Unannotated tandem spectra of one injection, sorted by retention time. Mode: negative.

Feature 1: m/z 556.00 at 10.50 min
556.000 100

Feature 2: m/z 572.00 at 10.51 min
572.000 100

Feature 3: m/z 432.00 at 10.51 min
432.000 100

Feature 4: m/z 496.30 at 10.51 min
496.300 100

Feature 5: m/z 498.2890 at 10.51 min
498.289 100

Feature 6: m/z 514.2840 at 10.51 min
514.284 100

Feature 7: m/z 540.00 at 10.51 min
540.000 100

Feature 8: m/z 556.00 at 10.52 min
556.000 100

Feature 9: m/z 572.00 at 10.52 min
572.000 100

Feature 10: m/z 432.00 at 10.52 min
432.000 100

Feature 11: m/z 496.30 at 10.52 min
496.300 100

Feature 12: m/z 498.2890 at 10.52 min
498.289 100

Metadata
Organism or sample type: Mus musculus
Acquired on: Thermo TSQ Quantiva
Run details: treatment: choline-deficient high-fat diet (CDAHFD) for 8 weeks; genotype: wild type (TCF7L2 LoxP/LoxP control); material: Intestine; method: bile acid analysis, targeted LC-MS
Data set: The Spatial Transcriptional Activity of Hepatic TCF7L2 Regulates Zonated Metabolic Pathways that Contribute to Liver Fibrosis
